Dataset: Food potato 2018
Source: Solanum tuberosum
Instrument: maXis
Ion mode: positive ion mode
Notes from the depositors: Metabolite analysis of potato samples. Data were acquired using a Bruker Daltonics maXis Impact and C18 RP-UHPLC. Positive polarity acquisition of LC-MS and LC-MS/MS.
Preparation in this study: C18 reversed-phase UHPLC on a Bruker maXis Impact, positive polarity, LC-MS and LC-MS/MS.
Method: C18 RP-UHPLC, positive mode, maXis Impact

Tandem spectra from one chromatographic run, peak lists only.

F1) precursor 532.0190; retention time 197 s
ms2 = [
    (129.0991, 100),
    (136.0725, 90),
    (84.0790, 42),
    (169.1286, 34),
    (120.0779, 30),
    (177.0499, 22),
    (293.1788, 22),
    (110.0683, 21),
    (209.1475, 17),
    (197.1246, 16),
    (131.0448, 16),
    (222.1084, 16),
    (86.0945, 15),
    (237.1192, 14)
]

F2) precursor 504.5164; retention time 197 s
ms2 = [
    (129.0985, 100),
    (120.0777, 31),
    (86.0946, 27),
    (136.0715, 22),
    (84.0794, 22),
    (185.1611, 16),
    (276.1649, 14),
    (110.0681, 12),
    (275.1630, 12),
    (215.1324, 11),
    (183.1442, 11),
    (350.1761, 11),
    (187.1037, 10),
    (156.0733, 10)
]

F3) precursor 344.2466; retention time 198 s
ms2 = [
    (185.1599, 100),
    (86.0946, 72),
    (72.0800, 20),
    (231.1649, 18),
    (213.1549, 11),
    (186.1635, 9),
    (222.1065, 8),
    (163.0348, 8),
    (132.0983, 6),
    (123.0403, 4),
    (87.0979, 3),
    (232.1681, 3),
    (145.0254, 2),
    (293.1777, 2)
]

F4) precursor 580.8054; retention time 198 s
ms2 = [
    (222.1066, 100),
    (129.0988, 50),
    (136.0719, 26),
    (293.1801, 19),
    (123.0414, 16),
    (120.0762, 16),
    (84.0789, 14),
    (86.0946, 14),
    (223.1074, 12),
    (326.1661, 12),
    (382.7043, 11),
    (187.1035, 11),
    (165.0499, 11),
    (310.2021, 10)
]

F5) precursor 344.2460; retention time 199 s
ms2 = [
    (86.0945, 100),
    (185.1597, 83),
    (72.0792, 32),
    (163.0347, 18),
    (231.1633, 18),
    (222.1064, 17),
    (135.0408, 10),
    (213.1523, 8),
    (123.0400, 8),
    (186.1627, 7),
    (87.0982, 6),
    (120.0773, 5),
    (132.0991, 5),
    (293.1815, 4)
]

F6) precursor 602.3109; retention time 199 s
ms2 = [
    (171.1443, 100),
    (129.0982, 77),
    (199.1391, 39),
    (330.1331, 34),
    (159.0724, 29),
    (260.1904, 24),
    (72.0793, 23),
    (276.1640, 23),
    (216.0937, 23),
    (207.0610, 22),
    (233.0889, 22),
    (222.1068, 21),
    (229.0888, 20),
    (172.0667, 19)
]

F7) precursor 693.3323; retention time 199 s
ms2 = [
    (693.3322, 100),
    (222.1066, 40),
    (293.1782, 27),
    (531.3043, 17),
    (691.3161, 8),
    (220.0917, 7),
    (223.1097, 6),
    (529.2899, 6),
    (294.1816, 5),
    (532.3071, 5),
    (291.1634, 5),
    (163.0349, 4),
    (511.2798, 3),
    (455.2081, 2)
]

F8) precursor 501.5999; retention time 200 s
ms2 = [
    (169.1288, 100),
    (129.0985, 60),
    (226.1485, 59),
    (362.1991, 57),
    (197.1228, 51),
    (120.0770, 25),
    (189.0818, 19),
    (171.0710, 19),
    (70.0643, 18),
    (126.0519, 15),
    (170.1327, 14),
    (363.2013, 12),
    (296.1166, 11),
    (177.0488, 11)
]

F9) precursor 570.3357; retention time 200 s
ms2 = [
    (245.1062, 100),
    (185.1602, 31),
    (213.1543, 30),
    (177.0497, 30),
    (129.0988, 25),
    (136.0714, 21),
    (86.0940, 14),
    (358.1872, 12),
    (246.1107, 11),
    (70.0639, 9),
    (201.1165, 8),
    (227.0977, 8),
    (219.0952, 7),
    (555.3505, 7)
]

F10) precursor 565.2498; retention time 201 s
ms2 = [
    (222.1061, 100),
    (123.0401, 41),
    (293.1773, 39),
    (531.3030, 15),
    (223.1089, 14),
    (129.0977, 11),
    (165.0488, 9),
    (136.0717, 9),
    (130.0458, 7),
    (163.0338, 7),
    (540.2380, 6),
    (532.3036, 6),
    (120.0768, 6),
    (294.1823, 5)
]

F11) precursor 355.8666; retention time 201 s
ms2 = [
    (129.0983, 100),
    (136.0711, 41),
    (84.0784, 34),
    (113.0664, 25),
    (86.0941, 21),
    (130.0997, 9),
    (181.0928, 8),
    (161.0699, 8),
    (120.0777, 8),
    (147.0362, 7),
    (186.1155, 6),
    (104.0492, 6),
    (132.1001, 6),
    (197.1598, 6)
]

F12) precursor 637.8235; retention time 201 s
ms2 = [
    (129.0980, 100),
    (147.0723, 84),
    (323.0824, 67),
    (308.1530, 51),
    (326.1630, 49),
    (325.1778, 47),
    (440.2019, 46),
    (183.1442, 38),
    (195.0714, 35),
    (212.0956, 35),
    (266.1414, 31),
    (184.1031, 31),
    (276.1635, 31),
    (423.1743, 27)
]

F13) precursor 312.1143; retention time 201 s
ms2 = [
    (145.0238, 100),
    (177.0494, 99),
    (117.0300, 22),
    (149.0553, 20),
    (178.0529, 9),
    (146.0271, 8),
    (134.0321, 3),
    (89.0360, 2)
]

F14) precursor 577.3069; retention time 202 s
ms2 = [
    (129.0985, 100),
    (570.3110, 80),
    (185.1599, 39),
    (147.0723, 37),
    (130.0462, 27),
    (571.3130, 26),
    (326.1641, 25),
    (358.1638, 24),
    (187.1027, 24),
    (276.1635, 20),
    (120.0775, 19),
    (491.2491, 18),
    (502.2864, 17),
    (86.0945, 16)
]

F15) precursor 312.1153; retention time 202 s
ms2 = [
    (145.0241, 100),
    (177.0498, 95),
    (117.0302, 23),
    (149.0553, 21),
    (178.0532, 9),
    (146.0278, 9),
    (134.0327, 3),
    (89.0360, 3),
    (150.0576, 2),
    (118.0334, 2)
]

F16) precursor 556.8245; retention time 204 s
ms2 = [
    (185.1602, 100),
    (301.1071, 56),
    (200.1345, 45),
    (86.0943, 44),
    (228.1285, 40),
    (129.0986, 40),
    (183.1089, 38),
    (187.0663, 35),
    (213.1539, 30),
    (341.2112, 26),
    (441.7426, 22),
    (101.0681, 20),
    (147.1100, 20),
    (260.1916, 19)
]

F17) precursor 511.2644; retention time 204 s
ms2 = [
    (129.0990, 100),
    (120.0784, 51),
    (136.0719, 40),
    (86.0946, 39),
    (311.1224, 34),
    (296.0980, 33),
    (137.0572, 29),
    (110.0685, 27),
    (84.0797, 24),
    (358.1620, 21),
    (279.0927, 21),
    (183.1469, 18),
    (130.0476, 18),
    (222.1074, 17)
]

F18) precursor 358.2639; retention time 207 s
ms2 = [
    (86.0951, 100),
    (199.1759, 42),
    (177.0516, 39),
    (245.1804, 25),
    (145.0249, 25),
    (227.1702, 8),
    (117.0317, 6),
    (200.1788, 5),
    (87.0979, 5),
    (149.0553, 4),
    (132.1005, 4),
    (129.1010, 4),
    (120.0776, 4),
    (246.1854, 3)
]

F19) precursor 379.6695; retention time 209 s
ms2 = [
    (110.0687, 100),
    (231.1206, 33),
    (120.0787, 29),
    (86.0951, 21),
    (129.1002, 17),
    (176.1155, 17),
    (104.0514, 16),
    (275.1215, 15),
    (258.0942, 13),
    (247.1272, 12),
    (146.0598, 11),
    (185.1622, 11),
    (84.0425, 10),
    (202.1040, 10)
]

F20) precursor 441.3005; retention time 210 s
ms2 = [
    (185.1616, 100),
    (213.1561, 62),
    (116.0685, 39),
    (229.1509, 29),
    (86.0952, 27),
    (186.1647, 12),
    (214.1592, 7),
    (72.0802, 4),
    (326.2390, 4),
    (230.1539, 3),
    (117.0718, 2)
]

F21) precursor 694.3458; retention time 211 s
ms2 = [
    (694.3452, 100),
    (222.1085, 65),
    (293.1814, 21),
    (493.2593, 9),
    (223.1130, 8),
    (531.3089, 5),
    (612.3261, 5),
    (294.1848, 5),
    (692.3315, 4),
    (457.7220, 4),
    (493.7630, 4),
    (458.2282, 4),
    (123.0402, 3),
    (457.2224, 3)
]

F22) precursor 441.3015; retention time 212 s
ms2 = [
    (185.1618, 100),
    (213.1562, 56),
    (116.0685, 39),
    (86.0953, 30),
    (229.1511, 26),
    (186.1650, 12),
    (214.1597, 7),
    (72.0802, 3),
    (230.1532, 3),
    (326.2393, 3),
    (117.0715, 3)
]

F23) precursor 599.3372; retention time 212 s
ms2 = [
    (187.1046, 100),
    (173.1255, 60),
    (129.0998, 15),
    (287.0948, 12),
    (188.1080, 12),
    (86.0949, 12),
    (201.1205, 10),
    (412.2860, 8),
    (585.2917, 7),
    (174.1288, 7),
    (372.1836, 7),
    (487.2065, 6),
    (400.1801, 6),
    (469.1978, 6)
]

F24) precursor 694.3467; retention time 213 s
ms2 = [
    (694.3458, 100),
    (222.1087, 82),
    (293.1825, 32),
    (692.3315, 12),
    (223.1122, 11),
    (493.2599, 10),
    (129.0993, 9),
    (531.3095, 8),
    (692.8361, 7),
    (493.7610, 7),
    (294.1850, 7),
    (213.1203, 7),
    (458.2270, 5),
    (457.7225, 5)
]

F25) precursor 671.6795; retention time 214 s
ms2 = [
    (472.2817, 100),
    (203.0633, 38),
    (274.0992, 32),
    (129.0998, 25),
    (473.2851, 24),
    (169.1307, 22),
    (173.1245, 21),
    (425.2341, 18),
    (197.1255, 12),
    (120.0788, 11),
    (157.0578, 11),
    (375.1452, 11),
    (175.0706, 10),
    (187.1047, 9)
]

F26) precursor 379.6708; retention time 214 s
ms2 = [
    (110.0693, 100),
    (120.0785, 85),
    (231.1219, 31),
    (176.1151, 22),
    (275.1186, 18),
    (104.0508, 16),
    (146.0600, 13),
    (247.1260, 13),
    (202.1047, 12),
    (219.1455, 12),
    (129.1006, 12),
    (102.0531, 11),
    (84.0797, 11),
    (258.0965, 10)
]

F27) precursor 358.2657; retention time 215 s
ms2 = [
    (86.0951, 100),
    (199.1767, 35),
    (245.1812, 17),
    (87.0986, 6),
    (227.1749, 5),
    (132.0981, 5),
    (200.1815, 4),
    (237.1270, 2),
    (129.0967, 2)
]

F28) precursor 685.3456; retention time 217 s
ms2 = [
    (278.1092, 100),
    (391.1924, 39),
    (136.0732, 30),
    (279.1124, 14),
    (233.0888, 10),
    (261.0819, 10),
    (250.1156, 9),
    (392.1946, 9),
    (346.1711, 7),
    (199.1771, 6),
    (227.1719, 6),
    (86.0955, 6),
    (295.1600, 5),
    (504.2738, 5)
]

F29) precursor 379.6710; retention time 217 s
ms2 = [
    (110.0692, 100),
    (231.1202, 29),
    (120.0784, 25),
    (275.1197, 23),
    (104.0505, 20),
    (129.0996, 20),
    (176.1156, 18),
    (146.0628, 16),
    (247.1239, 15),
    (102.0532, 15),
    (258.0962, 14),
    (84.0788, 10),
    (84.0429, 9),
    (202.1058, 8)
]

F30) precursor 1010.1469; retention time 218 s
ms2 = [
    (1010.1467, 100),
    (110.0692, 70),
    (324.1245, 48),
    (209.0992, 41),
    (181.1048, 25),
    (159.0886, 23),
    (306.1137, 16),
    (991.6411, 14),
    (175.1041, 13),
    (130.0628, 13),
    (1006.1426, 12),
    (1005.6417, 11),
    (991.3848, 9),
    (233.1233, 9)
]

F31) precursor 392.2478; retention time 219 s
ms2 = [
    (120.0776, 100),
    (86.0950, 50),
    (129.1005, 24),
    (279.1666, 20),
    (199.1756, 16),
    (233.1621, 15),
    (121.0826, 11),
    (136.0711, 10),
    (103.0518, 7),
    (166.0809, 5)
]

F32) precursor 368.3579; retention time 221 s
ms2 = [
    (100.1105, 100),
    (368.3584, 73),
    (126.1250, 15),
    (101.1133, 8),
    (323.3035, 7),
    (278.2442, 6),
    (366.3443, 4),
    (216.2406, 3)
]

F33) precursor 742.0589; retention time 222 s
ms2 = [
    (472.2820, 100),
    (473.2854, 27),
    (742.0580, 24),
    (300.1151, 12),
    (704.3640, 9),
    (704.0298, 9),
    (425.2352, 9),
    (472.1976, 8),
    (169.1308, 7),
    (129.0997, 7),
    (183.1474, 6),
    (371.1505, 6),
    (197.1262, 6),
    (254.1571, 6)
]

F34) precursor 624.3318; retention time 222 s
ms2 = [
    (622.0211, 100),
    (253.1147, 23),
    (166.0838, 21),
    (120.0785, 11),
    (570.3179, 11),
    (185.1619, 11),
    (539.9993, 11),
    (326.1676, 10),
    (448.2420, 7),
    (187.1049, 7),
    (129.0997, 7),
    (207.1097, 5),
    (477.9839, 5),
    (448.7424, 5)
]

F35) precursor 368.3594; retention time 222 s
ms2 = [
    (100.1104, 100),
    (368.3591, 63),
    (126.1254, 17),
    (278.2467, 6),
    (323.3007, 6),
    (131.0478, 4),
    (84.0791, 4),
    (366.3460, 4),
    (101.1147, 3),
    (279.2486, 3),
    (216.2381, 3),
    (120.0769, 2)
]

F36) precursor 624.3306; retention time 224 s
ms2 = [
    (622.0201, 100),
    (539.9994, 11),
    (558.0098, 4),
    (477.9828, 4),
    (166.0839, 3),
    (253.1149, 3),
    (475.9856, 3),
    (185.1613, 2),
    (393.9640, 2)
]

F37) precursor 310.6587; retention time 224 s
ms2 = [
    (120.0786, 100),
    (110.0693, 73),
    (285.1323, 16),
    (223.1540, 13),
    (212.1127, 12),
    (121.0817, 11),
    (178.1305, 10),
    (251.1480, 10),
    (166.0616, 7),
    (268.1068, 7),
    (257.1359, 6),
    (103.0526, 5),
    (86.0939, 5),
    (224.1161, 5)
]

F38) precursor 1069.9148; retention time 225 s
ms2 = [
    (1069.9154, 100),
    (563.2103, 96),
    (377.1504, 74),
    (110.0686, 38),
    (448.1877, 36),
    (349.1538, 22),
    (564.2132, 19),
    (159.0888, 17),
    (175.1034, 17),
    (1065.9104, 14),
    (1065.4075, 13),
    (120.0787, 12),
    (1066.1547, 12),
    (420.1902, 12)
]

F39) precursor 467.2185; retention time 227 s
ms2 = [
    (110.0686, 100),
    (181.0930, 49),
    (209.0873, 32),
    (120.0776, 29),
    (401.1871, 25),
    (429.1815, 24),
    (223.1506, 20),
    (251.1457, 18),
    (342.1504, 16),
    (70.0644, 13),
    (285.1284, 12),
    (324.1366, 10),
    (84.0425, 9),
    (257.1331, 9)
]

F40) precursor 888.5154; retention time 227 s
ms2 = [
    (886.4985, 100),
    (888.5134, 99),
    (870.5043, 85),
    (871.5079, 39),
    (398.3347, 36),
    (885.4868, 32),
    (380.3247, 22),
    (416.3443, 21),
    (129.0514, 17),
    (884.4847, 14),
    (147.0616, 13),
    (126.1249, 13),
    (872.5118, 12),
    (724.4506, 12)
]

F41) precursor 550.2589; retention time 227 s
ms2 = [
    (159.0877, 100),
    (130.0623, 82),
    (205.0955, 56),
    (263.1369, 42),
    (270.1169, 40),
    (157.0939, 39),
    (104.0508, 38),
    (215.1131, 38),
    (129.0995, 37),
    (271.1019, 36),
    (253.0918, 35),
    (288.1279, 35),
    (260.1335, 32),
    (120.0771, 30)
]

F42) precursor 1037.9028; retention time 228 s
ms2 = [
    (249.0938, 100),
    (435.1551, 80),
    (1037.9014, 71),
    (221.0988, 60),
    (320.1291, 35),
    (159.0882, 22),
    (436.1580, 18),
    (130.0621, 11),
    (250.0973, 11),
    (1019.3939, 9),
    (175.1043, 8),
    (1033.6429, 8),
    (110.0691, 8),
    (120.0791, 8)
]

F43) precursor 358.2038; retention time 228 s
ms2 = [
    (110.0689, 100),
    (129.0985, 44),
    (156.0720, 34),
    (143.1135, 25),
    (166.0568, 18),
    (251.1480, 16),
    (86.0946, 16),
    (266.1568, 14),
    (240.1305, 13),
    (269.1530, 11),
    (111.0726, 10),
    (223.1512, 9),
    (248.1454, 9),
    (84.0788, 9)
]

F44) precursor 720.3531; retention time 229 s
ms2 = [
    (199.1650, 100),
    (145.0466, 76),
    (163.0562, 43),
    (181.1548, 27),
    (127.0360, 23),
    (163.1446, 18),
    (85.0266, 16),
    (200.1694, 16),
    (325.1081, 14),
    (129.0995, 10),
    (97.0265, 7),
    (136.0730, 6),
    (146.0481, 6),
    (120.0787, 6)
]

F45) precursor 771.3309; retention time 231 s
ms2 = [
    (360.1478, 100),
    (159.0876, 86),
    (395.1628, 56),
    (314.1434, 35),
    (215.0762, 32),
    (171.0881, 24),
    (316.1582, 22),
    (361.1487, 22),
    (209.0868, 22),
    (771.3297, 19),
    (170.0565, 18),
    (396.1646, 15),
    (181.0925, 15),
    (129.1000, 14)
]

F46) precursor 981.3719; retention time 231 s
ms2 = [
    (110.0680, 100),
    (981.3739, 94),
    (159.0875, 92),
    (324.1222, 80),
    (209.0980, 64),
    (120.0771, 41),
    (181.1038, 34),
    (233.1237, 32),
    (130.0611, 30),
    (175.1009, 26),
    (306.1126, 23),
    (318.1375, 19),
    (155.0772, 17),
    (962.6130, 16)
]

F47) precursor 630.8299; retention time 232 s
ms2 = [
    (253.1123, 100),
    (166.0819, 94),
    (326.1642, 52),
    (120.0779, 50),
    (86.0941, 48),
    (570.3109, 47),
    (129.0988, 47),
    (185.1601, 42),
    (201.1180, 39),
    (448.2377, 34),
    (207.1082, 20),
    (213.1544, 20),
    (456.2732, 19),
    (351.0766, 18)
]

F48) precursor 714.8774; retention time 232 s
ms2 = [
    (552.8162, 100),
    (553.3179, 61),
    (553.8205, 22),
    (129.0982, 9),
    (472.1901, 9),
    (425.2275, 8),
    (371.1460, 8),
    (197.1230, 8),
    (454.1816, 7),
    (300.1117, 7),
    (554.3194, 7),
    (585.2782, 7),
    (86.0945, 6),
    (169.1290, 6)
]

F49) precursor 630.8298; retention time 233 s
ms2 = [
    (351.0791, 100),
    (166.0816, 67),
    (253.1116, 62),
    (129.0984, 57),
    (185.1595, 46),
    (120.0777, 45),
    (325.0975, 45),
    (86.0942, 37),
    (326.1625, 37),
    (570.3112, 30),
    (201.1184, 27),
    (213.1540, 25),
    (448.2354, 22),
    (358.1655, 18)
]

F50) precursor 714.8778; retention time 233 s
ms2 = [
    (552.8172, 100),
    (553.3175, 62),
    (553.8178, 17),
    (129.0991, 17),
    (300.1117, 11),
    (472.1940, 10),
    (86.0941, 10),
    (274.0984, 9),
    (197.1252, 9),
    (371.1505, 8),
    (425.2303, 8),
    (136.0721, 7),
    (169.1291, 7),
    (183.1441, 7)
]

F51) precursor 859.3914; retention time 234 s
ms2 = [
    (859.3898, 100),
    (695.3484, 93),
    (677.3380, 78),
    (857.4112, 73),
    (222.1072, 45),
    (678.3378, 43),
    (696.3521, 40),
    (293.1804, 25),
    (159.0878, 19),
    (129.1005, 18),
    (136.0720, 15),
    (514.2793, 15),
    (120.0777, 14),
    (563.2064, 14)
]

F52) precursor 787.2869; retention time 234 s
ms2 = [
    (488.1585, 100),
    (489.1632, 34),
    (650.2081, 21),
    (129.0986, 17),
    (121.0612, 15),
    (651.2133, 14),
    (120.0773, 14),
    (201.0497, 13),
    (258.1029, 12),
    (136.0713, 8),
    (240.0888, 8),
    (159.0846, 7),
    (86.0944, 7),
    (201.1206, 7)
]

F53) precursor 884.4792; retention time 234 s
ms2 = [
    (884.4796, 100),
    (253.1890, 2),
    (414.3279, 2),
    (129.0510, 1),
    (147.0611, 1),
    (866.4697, 1),
    (271.1988, 1),
    (396.3177, 1),
    (867.4708, 1),
    (114.0880, 1),
    (85.0266, 1),
    (415.3305, 1)
]

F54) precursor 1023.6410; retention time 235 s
ms2 = [
    (249.0918, 100),
    (435.1515, 92),
    (221.0976, 66),
    (1023.6379, 51),
    (320.1277, 31),
    (436.1537, 23),
    (120.0791, 20),
    (159.0871, 20),
    (129.0994, 19),
    (226.1501, 18),
    (136.0713, 17),
    (1019.9858, 16),
    (1019.4961, 15),
    (1020.4863, 15)
]

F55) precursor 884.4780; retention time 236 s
ms2 = [
    (884.4783, 100),
    (253.1885, 3),
    (129.0508, 2),
    (414.3267, 2),
    (147.0605, 2),
    (866.4675, 2),
    (271.1987, 2),
    (396.3159, 1),
    (114.0881, 1),
    (867.4687, 1),
    (85.0265, 1),
    (415.3304, 1),
    (254.1916, 1),
    (145.0452, 1)
]

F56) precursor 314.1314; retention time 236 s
ms2 = [
    (177.0498, 100),
    (145.0240, 85),
    (121.0613, 71),
    (117.0302, 17),
    (149.0555, 14),
    (103.0521, 9),
    (178.0531, 8),
    (146.0276, 7),
    (122.0645, 6),
    (93.0672, 6),
    (91.0521, 5),
    (314.1317, 4),
    (194.0763, 2)
]

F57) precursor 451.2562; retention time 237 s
ms2 = [
    (414.3270, 100),
    (415.3273, 31),
    (253.1881, 18),
    (271.1974, 11),
    (129.0498, 9),
    (396.3172, 8),
    (416.3291, 7),
    (85.0263, 6),
    (157.0981, 4),
    (254.1904, 4),
    (126.1256, 4),
    (147.1117, 3),
    (127.0335, 3),
    (129.0976, 3)
]

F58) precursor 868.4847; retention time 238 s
ms2 = [
    (868.4847, 100),
    (253.1886, 2),
    (850.4743, 1),
    (129.0509, 1),
    (147.0608, 1),
    (114.0883, 1),
    (851.4763, 1),
    (866.4694, 1),
    (414.3262, 1),
    (85.0265, 1)
]

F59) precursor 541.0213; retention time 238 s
ms2 = [
    (120.0771, 100),
    (129.0982, 97),
    (186.0824, 90),
    (86.0945, 77),
    (146.0595, 56),
    (110.0677, 49),
    (299.1649, 48),
    (147.1082, 36),
    (197.1236, 36),
    (104.0501, 30),
    (228.0934, 30),
    (254.1420, 29),
    (174.0538, 28),
    (246.1753, 28)
]

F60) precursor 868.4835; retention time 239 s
ms2 = [
    (868.4833, 100),
    (866.4677, 4),
    (253.1880, 3),
    (129.0504, 2),
    (147.0610, 2),
    (850.4727, 2),
    (114.0880, 1),
    (85.0265, 1),
    (851.4766, 1),
    (414.3259, 1),
    (271.1996, 1),
    (254.1918, 1),
    (396.3169, 1),
    (157.0962, 1)
]

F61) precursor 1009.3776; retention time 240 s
ms2 = [
    (435.1518, 100),
    (249.0909, 74),
    (1009.3768, 67),
    (221.0971, 46),
    (159.0871, 42),
    (320.1273, 35),
    (175.1028, 21),
    (436.1540, 20),
    (120.0775, 17),
    (130.0614, 17),
    (233.1222, 16),
    (155.0770, 12),
    (990.6182, 12),
    (261.1163, 11)
]

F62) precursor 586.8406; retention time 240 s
ms2 = [
    (398.3320, 100),
    (445.7373, 66),
    (396.3151, 40),
    (446.2383, 34),
    (399.3352, 31),
    (129.0977, 24),
    (560.3813, 23),
    (444.7309, 22),
    (147.0604, 15),
    (397.3194, 13),
    (129.0505, 13),
    (557.3504, 13),
    (558.3666, 11),
    (131.1138, 11)
]

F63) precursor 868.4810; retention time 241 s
ms2 = [
    (868.4819, 100),
    (866.4651, 14)
]

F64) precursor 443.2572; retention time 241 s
ms2 = [
    (398.3307, 100),
    (399.3338, 31),
    (85.0259, 5),
    (400.3369, 4),
    (129.0505, 4),
    (396.3142, 2)
]

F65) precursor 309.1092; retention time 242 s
ms2 = [
    (85.0260, 100),
    (129.0494, 31),
    (147.0589, 19),
    (71.0479, 13),
    (73.0264, 9),
    (127.0331, 9),
    (111.0407, 8),
    (83.0465, 8),
    (145.0451, 7),
    (99.0424, 6),
    (97.0258, 6),
    (171.0630, 5),
    (101.0564, 5),
    (87.0433, 4)
]

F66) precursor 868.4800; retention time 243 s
ms2 = [
    (868.4800, 100),
    (866.4635, 1)
]

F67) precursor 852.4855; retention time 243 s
ms2 = [
    (852.4861, 100),
    (850.4691, 15)
]

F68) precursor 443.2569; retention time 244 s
ms2 = [
    (398.3291, 100),
    (399.3340, 33),
    (85.0247, 6),
    (400.3426, 5),
    (129.0484, 5),
    (147.0609, 3),
    (71.0468, 3)
]

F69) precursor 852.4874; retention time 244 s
ms2 = [
    (852.4884, 100),
    (850.4714, 2)
]

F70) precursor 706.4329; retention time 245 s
ms2 = [
    (706.4326, 100),
    (704.4153, 1)
]

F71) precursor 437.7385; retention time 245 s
ms2 = [
    (398.3305, 100),
    (399.3343, 30),
    (85.0263, 10),
    (129.0506, 7),
    (400.3360, 5),
    (147.0608, 5),
    (437.7383, 5),
    (111.0399, 3),
    (153.0490, 3),
    (71.0462, 2),
    (308.6725, 2)
]

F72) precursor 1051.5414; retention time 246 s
ms2 = [
    (399.3162, 100),
    (381.3062, 95),
    (147.0614, 58),
    (129.0507, 49),
    (271.1991, 43),
    (253.1875, 34),
    (255.2037, 32),
    (400.3186, 29),
    (382.3090, 28),
    (417.3271, 24),
    (293.1153, 24),
    (415.3119, 22),
    (309.1096, 16),
    (257.0936, 14)
]

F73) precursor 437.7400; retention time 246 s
ms2 = [
    (398.3309, 100),
    (399.3337, 42),
    (85.0260, 9),
    (129.1018, 9),
    (163.1465, 7),
    (120.0807, 6),
    (223.1560, 6),
    (400.3358, 6),
    (239.0820, 6)
]

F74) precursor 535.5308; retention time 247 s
ms2 = [
    (136.0720, 100),
    (129.0989, 40),
    (84.0787, 23),
    (331.1530, 14),
    (137.0744, 13),
    (265.1100, 13),
    (102.0515, 12),
    (244.1213, 12),
    (237.1167, 11),
    (259.0865, 11),
    (86.0934, 10),
    (328.1405, 9),
    (231.0922, 9),
    (314.1243, 8)
]

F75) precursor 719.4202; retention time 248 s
ms2 = [
    (252.1287, 100),
    (86.0941, 87),
    (187.1400, 58),
    (270.1389, 54),
    (245.1786, 46),
    (129.0986, 43),
    (400.1729, 34),
    (514.3117, 34),
    (597.3337, 29),
    (588.3346, 29),
    (136.0712, 27),
    (588.8305, 27),
    (120.0773, 25),
    (412.2811, 24)
]

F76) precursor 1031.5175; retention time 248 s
ms2 = [
    (869.4700, 100),
    (870.4705, 56),
    (415.3122, 54),
    (129.0507, 49),
    (147.0608, 40),
    (253.1896, 39),
    (397.3010, 34),
    (1031.5200, 28),
    (271.1985, 26),
    (416.3146, 16),
    (871.4723, 15),
    (379.2889, 14),
    (213.1581, 14),
    (204.0820, 13)
]

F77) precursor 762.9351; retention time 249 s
ms2 = [
    (252.1278, 100),
    (173.1239, 84),
    (270.1383, 79),
    (514.3112, 63),
    (187.1390, 50),
    (86.0947, 47),
    (245.1794, 43),
    (169.0927, 35),
    (631.8425, 28),
    (215.1327, 27),
    (632.3452, 24),
    (640.8481, 24),
    (201.1180, 23),
    (365.2097, 21)
]

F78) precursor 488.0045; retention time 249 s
ms2 = [
    (120.0777, 100),
    (110.0692, 34),
    (217.1288, 26),
    (166.0828, 23),
    (129.1008, 22),
    (225.1656, 16),
    (470.2956, 13),
    (245.1218, 13),
    (121.0788, 11),
    (253.0872, 10),
    (218.1428, 10),
    (157.1035, 9),
    (72.0797, 9),
    (84.0787, 8)
]

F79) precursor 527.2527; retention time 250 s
ms2 = [
    (120.0775, 100),
    (166.0818, 47),
    (173.1238, 34),
    (110.0685, 26),
    (217.1279, 24),
    (253.0867, 16),
    (338.1746, 14),
    (245.1228, 11),
    (368.1121, 10),
    (121.0804, 9),
    (422.1940, 9),
    (522.2493, 9),
    (414.1794, 6),
    (470.7183, 6)
]

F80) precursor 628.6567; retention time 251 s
ms2 = [
    (173.1238, 100),
    (129.0991, 59),
    (245.1223, 58),
    (344.1882, 56),
    (120.0775, 41),
    (217.1277, 35),
    (218.1423, 31),
    (491.2539, 27),
    (201.1181, 25),
    (411.2397, 24),
    (247.1376, 21),
    (219.1441, 17),
    (411.7442, 14),
    (463.2597, 14)
]

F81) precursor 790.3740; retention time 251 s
ms2 = [
    (245.1227, 100),
    (509.2630, 56),
    (217.1285, 54),
    (790.3738, 48),
    (129.0997, 46),
    (344.1891, 39),
    (173.1250, 39),
    (265.1478, 38),
    (120.0773, 35),
    (528.2275, 33),
    (338.1733, 29),
    (707.8364, 29),
    (708.3420, 28),
    (514.2347, 22)
]

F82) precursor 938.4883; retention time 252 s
ms2 = [
    (938.4886, 100),
    (894.5001, 5),
    (895.5046, 3),
    (936.4739, 1),
    (896.5052, 1)
]

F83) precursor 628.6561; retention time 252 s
ms2 = [
    (173.1232, 100),
    (245.1225, 73),
    (129.0984, 64),
    (344.1875, 54),
    (217.1279, 47),
    (201.1190, 40),
    (218.1439, 39),
    (120.0783, 36),
    (491.2529, 30),
    (247.1384, 25),
    (411.2395, 20),
    (86.0945, 19),
    (219.1436, 18),
    (84.0786, 18)
]

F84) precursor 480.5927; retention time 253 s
ms2 = [
    (398.3326, 100),
    (120.0771, 54),
    (129.0987, 53),
    (399.3364, 31),
    (217.1276, 23),
    (110.0673, 20),
    (245.1212, 20),
    (84.0788, 18),
    (247.1378, 18),
    (129.0511, 18),
    (219.1429, 15),
    (218.1469, 15),
    (246.1760, 13),
    (344.1888, 13)
]

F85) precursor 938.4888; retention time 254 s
ms2 = [
    (938.4886, 100),
    (894.4999, 8),
    (895.5038, 4),
    (896.5062, 1)
]

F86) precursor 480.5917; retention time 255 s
ms2 = [
    (120.0771, 100),
    (129.0992, 90),
    (245.1239, 47),
    (359.1484, 39),
    (219.1440, 39),
    (217.1299, 38),
    (218.1437, 34),
    (226.1138, 31),
    (247.1400, 31),
    (84.0787, 27),
    (344.1914, 23),
    (86.0945, 23),
    (201.1200, 23),
    (272.1181, 23)
]

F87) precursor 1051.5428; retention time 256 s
ms2 = [
    (383.3226, 100),
    (401.3329, 44),
    (384.3255, 28),
    (545.3723, 18),
    (147.0613, 18),
    (402.3362, 14),
    (309.1110, 13),
    (129.0513, 10),
    (255.2050, 9),
    (546.3747, 7),
    (365.3117, 6),
    (163.0564, 6),
    (145.0459, 5),
    (529.3755, 5)
]

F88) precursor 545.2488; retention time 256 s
ms2 = [
    (279.0324, 100),
    (383.3232, 46),
    (255.2037, 39),
    (261.0204, 37),
    (219.0116, 35),
    (213.0016, 33),
    (136.0716, 30),
    (231.0119, 23),
    (399.0683, 21),
    (129.0981, 20),
    (187.1432, 19),
    (161.1278, 18),
    (237.0233, 18),
    (381.0645, 18)
]

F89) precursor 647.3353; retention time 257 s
ms2 = [
    (120.0773, 100),
    (166.0828, 72),
    (217.1284, 71),
    (585.7954, 67),
    (245.1231, 58),
    (586.2984, 41),
    (129.0988, 39),
    (265.1489, 26),
    (576.7955, 22),
    (84.0791, 21),
    (577.2870, 20),
    (369.2551, 20),
    (645.8332, 20),
    (470.3013, 19)
]

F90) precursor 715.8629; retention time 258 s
ms2 = [
    (120.0775, 100),
    (229.1127, 86),
    (357.1683, 44),
    (276.1276, 43),
    (697.3340, 39),
    (258.1025, 34),
    (326.1654, 27),
    (372.1789, 27),
    (375.1771, 22),
    (230.1103, 22),
    (183.1084, 22),
    (247.1224, 21),
    (118.0835, 18),
    (582.3135, 18)
]

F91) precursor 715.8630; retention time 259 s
ms2 = [
    (120.0774, 100),
    (229.1125, 83),
    (276.1274, 48),
    (697.3345, 38),
    (357.1690, 34),
    (258.1023, 29),
    (326.1620, 29),
    (183.1084, 29),
    (372.1786, 26),
    (230.1122, 23),
    (118.0824, 23),
    (165.0977, 22),
    (425.2298, 21),
    (582.3105, 20)
]
